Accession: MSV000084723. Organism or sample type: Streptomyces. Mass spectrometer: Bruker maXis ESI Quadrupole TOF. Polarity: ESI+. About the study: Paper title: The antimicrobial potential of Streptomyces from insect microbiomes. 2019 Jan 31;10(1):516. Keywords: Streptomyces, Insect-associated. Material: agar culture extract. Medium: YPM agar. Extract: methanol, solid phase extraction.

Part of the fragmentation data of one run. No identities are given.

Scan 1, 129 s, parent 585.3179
**> 60 %** 585.3157
**5–25 %** 385.2021	425.1949	439.2129	467.2055	568.2930
**≤ 5 %** 386.2053

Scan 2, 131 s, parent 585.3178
**> 60 %** 585.3179
**5–25 %** 285.1027	368.1735	385.1991	425.1991	439.2078	467.2084	525.2919	567.3084	568.2892

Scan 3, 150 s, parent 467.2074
**> 60 %** 467.2062
**25–60 %** 449.1953
**5–25 %** 241.1132	282.1025	324.1105	450.1996
**≤ 5 %** 285.1025

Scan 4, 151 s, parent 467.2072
**> 60 %** 467.2074
**5–25 %** 241.1129	257.1087	324.1118	449.1967	450.1985
**≤ 5 %** 282.1027	285.1028

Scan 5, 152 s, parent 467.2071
**> 60 %** 467.2071
**25–60 %** 449.1967
**5–25 %** 241.1122	324.1111	450.1970

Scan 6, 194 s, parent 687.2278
**> 60 %** 687.2287
**5–25 %** 671.2092
**≤ 5 %** 670.2128

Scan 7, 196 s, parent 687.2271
**> 60 %** 687.2278
**5–25 %** 669.2175
**≤ 5 %** 671.2186

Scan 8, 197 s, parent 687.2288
**> 60 %** 687.2285
**5–25 %** 669.2170	673.2217

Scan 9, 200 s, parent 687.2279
**> 60 %** 687.2275
**5–25 %** 669.2166

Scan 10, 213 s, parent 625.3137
**> 60 %** 625.3126
**5–25 %** 508.2693	607.3028	622.0250	622.2617
**≤ 5 %** 481.2265	491.2430	552.2622	562.2810	589.2903	623.0445

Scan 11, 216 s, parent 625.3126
**> 60 %** 625.3130
**5–25 %** 274.1736	507.1989	508.2702	525.2931	607.3015	608.3060	622.0276	622.2628	623.0326

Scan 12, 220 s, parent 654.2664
**> 60 %** 654.2663
**5–25 %** 293.0612	537.2241	554.1647	554.2495	619.2309	636.2580	637.2516	652.2691
**≤ 5 %** 295.0807	355.1180	406.1400	419.1378	422.1431	471.1807	606.2533

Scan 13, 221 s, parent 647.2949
**> 60 %** 647.2949

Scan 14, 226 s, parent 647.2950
**> 60 %** 647.2939
**≤ 5 %** 601.2949	645.2805

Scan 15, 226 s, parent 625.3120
**> 60 %** 625.3121
**25–60 %** 605.2851	606.2720
**5–25 %** 385.2039	424.1633	425.1967	463.2089	467.2070	491.2412	506.2165	507.2013	508.2714	525.2148	525.2960	562.2815	588.2712	590.2789	591.2767	607.2787	622.0289	623.0324	623.2970

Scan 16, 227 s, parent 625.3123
**> 60 %** 605.2874	625.3132
**25–60 %** 606.2775	623.2981
**5–25 %** 324.1129	385.2015	425.1951	463.2142	467.2079	506.2199	508.2091	525.2966	587.2745	588.2803	590.2775	607.2842	608.2829	622.0254
**≤ 5 %** 408.1683	424.1672	562.2756	579.3088

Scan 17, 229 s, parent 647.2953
**> 60 %** 647.2949
**5–25 %** 645.2784

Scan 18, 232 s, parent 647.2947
**> 60 %** 647.2941
**5–25 %** 645.2785

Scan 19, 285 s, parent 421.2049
**> 60 %** 421.2051
**5–25 %** 196.0961	223.1058	239.0990	250.1140	277.1157	305.1118	335.1444	348.1514	349.1605	377.1914	378.1952	403.1928	404.2009

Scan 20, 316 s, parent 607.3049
**> 60 %** 607.3058
**5–25 %** 325.1830	389.2137	391.1942	405.2057	605.3229

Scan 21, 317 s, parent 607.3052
**> 60 %** 607.3052
**25–60 %** 605.3243
**5–25 %** 239.1019	389.2122	425.2047
**≤ 5 %** 391.2071	424.2012

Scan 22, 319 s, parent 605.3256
**> 60 %** 605.3254
**5–25 %** 389.2173
**≤ 5 %** 405.2104	489.2313	587.3128

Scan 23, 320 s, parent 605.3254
**> 60 %** 605.3253
**5–25 %** 389.2148
**≤ 5 %** 323.2036	425.2079	489.2313	587.3115

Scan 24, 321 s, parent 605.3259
**> 60 %** 605.3256
**≤ 5 %** 323.2050	332.1561	389.2154	405.2112	461.2321	489.2307	561.3124	587.3212

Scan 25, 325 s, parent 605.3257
**> 60 %** 605.3265
**≤ 5 %** 307.2112	323.2043	389.2165	561.3092	589.3268

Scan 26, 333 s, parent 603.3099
**> 60 %** 603.3098
**5–25 %** 201.1240	405.2099
**≤ 5 %** 200.0922	221.0890	321.1844	403.1956	505.2280	507.3263

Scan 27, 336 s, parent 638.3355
**> 60 %** 606.3089	638.3348
**5–25 %** 239.0701	255.0655	405.2087	421.1774	607.3118
**≤ 5 %** 237.0541	256.0495	406.2146	505.2258	608.3144

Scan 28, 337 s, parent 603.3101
**> 60 %** 201.1237	603.3103
**25–60 %** 181.0982	199.1083	283.1285	401.2372
**5–25 %** 153.1040	154.0875	154.1078	165.1039	166.0871	182.0791	183.1126	184.0989	200.0929	202.1261	219.1331	284.1310	301.1406	316.1508	405.2111

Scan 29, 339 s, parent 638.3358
**> 60 %** 606.3098	638.3351
**25–60 %** 607.3123
**5–25 %** 237.0539	239.0703	405.2102	421.1729	439.1855	608.3170
**≤ 5 %** 193.0641	219.0464	221.0587	255.0658	257.0795	277.0878	324.1909	406.2090	424.2051

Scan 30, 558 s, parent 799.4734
**> 60 %** 426.1905	430.1856	548.2625	688.3843
**25–60 %** 173.1345	183.1388	436.1753	458.2160	508.2331	530.2532	543.3083	552.2579	566.3099	580.2899	638.3473	656.3574	674.3679
**5–25 %** 386.1589	516.2733	549.2665	566.2752	706.3944

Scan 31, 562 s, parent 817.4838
**> 60 %** 548.2645
**25–60 %** 332.1131	426.1913	436.1741	454.1861	474.2259	530.2538	549.2674	566.2756	580.2916
**5–25 %** 212.0560	314.1013	352.1537	408.1800	427.1965	435.2167	475.2291	531.2585	567.2775	638.3470	656.3574	674.3672

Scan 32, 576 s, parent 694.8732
**> 60 %** 625.3492
**25–60 %** 626.3527
**5–25 %** 166.0877	226.9498	283.1283	324.1689	483.2445	484.2489	606.3105	627.3548	647.3306	654.3043
**≤ 5 %** 548.2617	607.3145	685.8751

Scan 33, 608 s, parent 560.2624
**> 60 %** 560.2620
**≤ 5 %** 556.2390

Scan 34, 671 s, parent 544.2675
**> 60 %** 544.2670
**≤ 5 %** 200.9540	315.1929

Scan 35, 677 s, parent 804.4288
**> 60 %** 804.4293
**25–60 %** 786.4189
**5–25 %** 787.4212
**≤ 5 %** 564.2212	769.4159	788.4288

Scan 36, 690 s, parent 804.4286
**> 60 %** 786.4189	804.4295
**25–60 %** 787.4218
**5–25 %** 662.3314	788.4236
**≤ 5 %** 593.3787	663.3320	768.4093	786.5394	789.4256

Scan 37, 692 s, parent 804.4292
**> 60 %** 786.4183	804.4288
**25–60 %** 787.4213
**5–25 %** 662.3289	788.4241	789.4283
**≤ 5 %** 476.1715	592.2551	663.3285	768.4059

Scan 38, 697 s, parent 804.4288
**> 60 %** 786.4182	804.4296
**25–60 %** 787.4208
**5–25 %** 788.4266
**≤ 5 %** 593.3818	662.3281	663.3335	768.4133	786.6522

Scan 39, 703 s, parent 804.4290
**> 60 %** 786.4180	804.4285
**25–60 %** 787.4232
**5–25 %** 662.3287	788.4256
**≤ 5 %** 575.3661	593.3751

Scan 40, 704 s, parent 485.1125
**> 60 %** 485.1121
**5–25 %** 207.0338	208.0331	209.0303	223.0642	224.0653	281.0504	282.0525	283.0494
**≤ 5 %** 149.0459	210.0292	225.0597	226.0462	266.9980	267.9997	268.9952	284.0482	286.0088	299.0608	300.0607	356.0677	357.0691

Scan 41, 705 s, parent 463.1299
**> 60 %** 207.0329	281.0511
**25–60 %** 223.0646	266.9994	282.0523
**5–25 %** 149.0462	191.0023	208.0331	209.0310	224.0650	225.0432	265.0196	268.0008	283.0477	284.0484	299.0616	300.0616
**≤ 5 %** 192.0014	248.9871	266.0209	268.9965	341.0185

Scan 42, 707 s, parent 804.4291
**> 60 %** 786.4179	804.4286
**25–60 %** 787.4218
**5–25 %** 662.3290	788.4258
**≤ 5 %** 575.3714	593.3819	663.3333	768.4075	789.4293

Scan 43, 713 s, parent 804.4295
**> 60 %** 786.4183	804.4290
**25–60 %** 787.4197
**5–25 %** 593.3795	594.3845	662.3268	788.4262
**≤ 5 %** 691.3850

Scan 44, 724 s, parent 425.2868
**> 60 %** 425.2860
**5–25 %** 421.2896	422.2914

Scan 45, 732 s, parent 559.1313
**> 60 %** 559.1311
**5–25 %** 207.0330	223.0639	266.9992	355.0689
**≤ 5 %** 208.0332	209.0305	224.0648	225.0438	225.0614	226.0442	267.9991	268.9965	269.9970	281.0509	282.0513	283.0483	299.0607	342.0168	356.0706	357.0677	358.0678

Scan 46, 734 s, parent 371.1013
**> 60 %** 266.9988
**25–60 %** 250.9685	267.9991	281.0503
**5–25 %** 149.0464	207.0329	248.9891	251.9671	265.0202	268.9959	278.9746	282.0520	283.0452	285.0095
**≤ 5 %** 208.0358	224.9327	299.0615

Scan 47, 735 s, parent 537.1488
**> 60 %** 266.9988	281.0505	355.0691
**25–60 %** 207.0326	223.0645	285.0086
**5–25 %** 191.0021	200.9527	208.0339	209.0293	224.0637	225.0430	225.0609	265.0193	268.0000	268.9982	282.0503	283.0486	299.0616	341.0167	356.0692	357.0686

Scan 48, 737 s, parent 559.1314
**> 60 %** 559.1308
**5–25 %** 207.0332	223.0643	266.9995	281.0511	355.0690	356.0699	357.0686
**≤ 5 %** 208.0333	209.0303	224.0647	225.0460	225.0617	267.9993	268.9968	282.0516	283.0486	284.0477	299.0604	343.0168	358.0677	359.0654

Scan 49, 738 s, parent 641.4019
**> 60 %** 609.3751
**25–60 %** 610.3784
**5–25 %** 361.2337	415.2089	441.2970	485.2855	486.2906	565.3842	611.3840	641.4016
**≤ 5 %** 237.1454	309.2753	566.3870	591.3680	612.3871

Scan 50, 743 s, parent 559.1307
**> 60 %** 559.1295
**5–25 %** 207.0332	208.0338	216.9434	223.0647	225.0608	266.9980	267.9976	268.9954	281.0508	282.0509	355.0683	356.0709	357.0674
**≤ 5 %** 224.0621	225.0440	283.0490	284.0479	557.1528

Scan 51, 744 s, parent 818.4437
**> 60 %** 786.4175
**25–60 %** 787.4206
**5–25 %** 662.3289	768.4070	788.4249
**≤ 5 %** 663.3336	769.4099	789.4274	818.4435

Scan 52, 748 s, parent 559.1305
**> 60 %** 559.1293
**5–25 %** 207.0345	209.0296	216.9427	223.0634	224.0670	266.9999	268.0000	268.9956	281.0504	282.0520	283.0524	355.0671	356.0689	357.0683
**≤ 5 %** 208.0321	358.0628

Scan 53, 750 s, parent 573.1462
**> 60 %** 573.1448
**5–25 %** 207.0324	223.0633	237.0791	238.0801	266.9977	281.0502	282.0528	283.0490	355.0692	356.0700	357.0663
**≤ 5 %** 190.9432	209.0277	224.0649	341.0202	570.8649

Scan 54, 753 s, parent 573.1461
**> 60 %** 573.1457
**5–25 %** 207.0329	223.0636	237.0791	238.0806	239.0776	266.9983	267.9995	281.0502	282.0515	283.0480	356.0695	357.0681	569.3213	570.3644
**≤ 5 %** 200.9517	208.0325	224.0664	268.9984	284.0493	355.0698	571.3677

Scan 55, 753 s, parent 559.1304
**> 60 %** 559.1300
**5–25 %** 207.0329	208.0358	216.9422	223.0637	224.0652	266.9978	268.9964	281.0500	283.0509	355.0691	356.0709	357.0667

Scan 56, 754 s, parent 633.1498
**> 60 %** 633.1498
**5–25 %** 266.9987	355.0695	356.0699	357.0675
**≤ 5 %** 207.0329	208.0331	209.0309	223.0641	224.0642	225.0615	267.9996	268.9970	281.0513	282.0515	283.0492	285.0091	341.0172	342.0179	343.0156	358.0673	359.0660

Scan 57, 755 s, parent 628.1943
**> 60 %** 355.0695
**25–60 %** 223.0639	266.9992	281.0511	341.0173	356.0702
**5–25 %** 207.0330	224.0648	267.9992	268.9964	282.0517	285.0093	342.0176	357.0675
**≤ 5 %** 147.0676	149.0464	283.0481	299.0612	343.0150	358.0680	371.1003	429.0880

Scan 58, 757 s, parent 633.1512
**> 60 %** 633.1500
**≤ 5 %** 207.0329	208.0336	223.0641	224.0647	225.0613	266.9991	267.9992	268.9969	281.0511	282.0517	283.0486	341.0176	342.0180	343.0154	355.0696	356.0701	357.0677	358.0679

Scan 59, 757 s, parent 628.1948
**> 60 %** 355.0696
**25–60 %** 223.0640	266.9992	281.0510	341.0176	356.0701
**5–25 %** 207.0329	224.0647	267.9995	268.9963	282.0513	285.0095	342.0178	357.0674
**≤ 5 %** 208.0339	225.0430	225.0613	283.0488	299.0611	343.0150	371.1004	429.0878

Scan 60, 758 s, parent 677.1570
**> 60 %** 677.1561
**25–60 %** 659.1447
**5–25 %** 200.9507	633.1483	658.1487	660.1461	661.1443	662.1419
**≤ 5 %** 207.0333	223.0648	226.9541	281.0492	299.0655	323.0783	355.0687	357.0661	467.0990	634.1494	635.1461	663.1458	673.1614	674.1633

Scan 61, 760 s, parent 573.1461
**> 60 %** 573.1451
**5–25 %** 207.0326	237.0792	238.0797	239.0775	266.9980	267.9980	281.0516	282.0503	283.0484	355.0703	356.0695	357.0655
**≤ 5 %** 147.0665	190.9429	209.0307	223.0636	268.9955	300.0606	341.0166	359.0678	416.0352

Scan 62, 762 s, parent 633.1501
**> 60 %** 633.1487
**5–25 %** 207.0325	223.0638	266.9986	281.0509	343.0145	355.0689	356.0694	357.0669
**≤ 5 %** 208.0332	209.0313	224.0635	225.0615	267.9994	268.9971	282.0507	283.0494	285.0099	341.0157	342.0175	344.0159	358.0677

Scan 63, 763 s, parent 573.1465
**> 60 %** 573.1454
**5–25 %** 223.0634	237.0799	238.0806	239.0769	266.9991	267.9994	281.0502	282.0514	283.0482	355.0689	356.0694	357.0655
**≤ 5 %** 147.0676	207.0307	208.0331	209.0308	224.0658	268.9962	299.0634	341.0190	358.0682
